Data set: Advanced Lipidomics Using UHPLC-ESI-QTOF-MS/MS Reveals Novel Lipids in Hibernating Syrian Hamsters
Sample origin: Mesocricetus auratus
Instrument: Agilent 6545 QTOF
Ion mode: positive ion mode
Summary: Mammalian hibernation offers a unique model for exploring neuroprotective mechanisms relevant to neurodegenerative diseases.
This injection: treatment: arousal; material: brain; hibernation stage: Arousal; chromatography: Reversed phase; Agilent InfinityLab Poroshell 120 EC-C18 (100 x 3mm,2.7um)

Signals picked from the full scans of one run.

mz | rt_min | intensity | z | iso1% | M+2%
327.080 | 0.69 | 4.1e4 | 1 | 11 | -
349.062 | 0.69 | 6.6e3 | - | - | -
305.098 | 0.70 | 2.4e4 | - | - | -
130.050 | 0.72 | 3.6e5 | 1 | 5 | -
148.060 | 0.72 | 1.4e5 | 1 | 5 | -
189.087 | 0.72 | 1.2e5 | - | - | -
211.069 | 0.72 | 1.1e5 | - | - | -
102.055 | 0.72 | 5.4e4 | 1 | 5 | -
310.113 | 0.72 | 1.6e4 | - | - | -
147.076 | 0.72 | 1.6e4 | - | - | -
332.095 | 0.72 | 1.6e4 | - | - | -
292.103 | 0.72 | 1.2e4 | - | - | -
129.066 | 0.72 | 1.1e4 | - | - | -
241.080 | 0.72 | 6.2e3 | - | - | -
132.077 | 0.74 | 1.3e6 | 1 | 4 | -
162.113 | 0.74 | 2.0e5 | 1 | 7 | -
160.133 | 0.74 | 1.9e4 | 1 | 10 | -
608.385 | 0.74 | 1.0e4 | 1 | 31 | -
652.412 | 0.74 | 6.7e3 | - | - | -
146.117 | 0.74 | 6.6e3 | - | - | -
104.108 | 0.75 | 6.8e6 | 1 | 5 | -
134.118 | 0.75 | 1.1e5 | 1 | 7 | 1
126.022 | 0.75 | 4.6e4 | - | - | -
170.032 | 0.75 | 3.8e4 | 1 | 4 | 7
453.209 | 0.75 | 3.2e4 | 1 | 21 | 9
432.280 | 0.75 | 2.8e4 | 1 | 20 | 5
476.307 | 0.75 | 2.7e4 | 1 | 21 | -
497.236 | 0.75 | 2.6e4 | - | - | -
388.254 | 0.75 | 2.3e4 | 1 | 19 | 4
136.048 | 0.75 | 2.2e4 | - | - | -
541.262 | 0.75 | 2.0e4 | - | - | -
520.333 | 0.75 | 1.9e4 | 1 | 28 | -
564.359 | 0.75 | 1.6e4 | 1 | 28 | -
102.092 | 0.75 | 1.6e4 | 1 | 6 | -
154.059 | 0.75 | 1.6e4 | - | - | -
114.067 | 0.75 | 1.6e4 | - | - | -
307.044 | 0.75 | 1.4e4 | 1 | 14 | 8
585.288 | 0.75 | 1.1e4 | 1 | 29 | -
169.986 | 0.75 | 8.5e3 | - | - | -
185.959 | 0.75 | 8.4e3 | - | - | -
629.314 | 0.75 | 7.8e3 | 1 | 24 | -
207.206 | 0.75 | 7.7e3 | - | - | -
191.040 | 0.75 | 6.6e3 | - | - | -
176.040 | 0.75 | 6.5e3 | - | - | -
201.934 | 0.75 | 5.2e3 | - | - | -
221.186 | 0.77 | 3.3e4 | 1 | 12 | -
409.183 | 0.77 | 3.2e4 | 1 | 16 | 9
365.157 | 0.77 | 2.7e4 | - | - | -
321.131 | 0.77 | 2.0e4 | 1 | 13 | -
344.228 | 0.77 | 1.2e4 | 1 | 19 | -
277.105 | 0.77 | 1.2e4 | 1 | 11 | -
156.042 | 0.77 | 1.1e4 | 1 | 6 | 8
116.071 | 0.77 | 9.6e3 | - | - | -
207.014 | 0.77 | 6.0e3 | - | - | -
283.175 | 0.77 | 5.3e3 | 1 | 16 | -
222.988 | 0.77 | 5.3e3 | - | - | -
300.202 | 0.77 | 4.8e3 | - | - | -
137.046 | 0.79 | 9.9e4 | 1 | 6 | -
123.055 | 0.79 | 2.1e4 | - | - | -
175.002 | 0.79 | 1.0e4 | - | - | -
239.149 | 0.79 | 5.2e3 | 1 | 12 | -
120.081 | 0.82 | 1.2e4 | 1 | 10 | -
150.055 | 0.82 | 9.7e3 | - | - | -
316.212 | 0.89 | 8.9e3 | - | - | -
148.097 | 0.90 | 7.9e3 | 1 | 10 | -
184.073 | 0.92 | 2.0e4 | 1 | 7 | -
175.119 | 0.97 | 3.8e4 | 1 | 7 | 1
267.172 | 1.02 | 8.2e3 | - | - | -
473.266 | 1.09 | 8.5e5 | 1 | 26 | 4
415.212 | 1.09 | 1.1e5 | 1 | 22 | 4
432.238 | 1.09 | 4.8e4 | 1 | 25 | 4
119.090 | 1.09 | 2.3e4 | 1 | 12 | -
489.296 | 1.09 | 5.9e3 | 1 | 24 | -
156.077 | 1.12 | 8.5e3 | 1 | 10 | -
110.071 | 1.14 | 7.8e3 | 1 | 8 | -
343.296 | 1.25 | 4.9e3 | 1 | 22 | -
223.116 | 1.29 | 5.2e3 | - | - | -
118.087 | 1.35 | 4.3e5 | - | - | -
222.112 | 1.42 | 3.5e4 | - | - | -
340.259 | 1.42 | 1.2e4 | - | - | -
244.264 | 1.50 | 6.3e3 | 1 | 18 | -
225.131 | 1.55 | 9.9e3 | - | - | -
224.128 | 1.62 | 7.0e4 | - | - | -
372.311 | 1.65 | 5.8e3 | - | - | -
570.282 | 1.67 | 8.2e3 | 1 | 29 | 9
194.118 | 1.75 | 7.8e3 | - | - | -
431.348 | 1.75 | 7.2e3 | 1 | 32 | 9
398.313 | 1.82 | 4.8e3 | - | - | -
568.340 | 1.97 | 8.2e3 | 1 | 32 | -
494.324 | 1.99 | 1.6e4 | 1 | 32 | 7
453.343 | 2.00 | 7.0e3 | - | - | -
544.339 | 2.04 | 1.3e4 | 1 | 29 | 8
448.343 | 2.04 | 5.6e3 | 1 | 40 | 8
526.292 | 2.07 | 1.4e4 | 1 | 29 | -
227.175 | 2.07 | 8.9e3 | - | - | -
288.290 | 2.12 | 7.7e4 | 1 | 17 | 2
568.340 | 2.12 | 4.8e4 | 1 | 31 | 7
502.293 | 2.14 | 1.2e4 | 1 | 31 | -
544.340 | 2.19 | 8.3e4 | 1 | 28 | 4
526.293 | 2.20 | 1.0e5 | 1 | 26 | 4
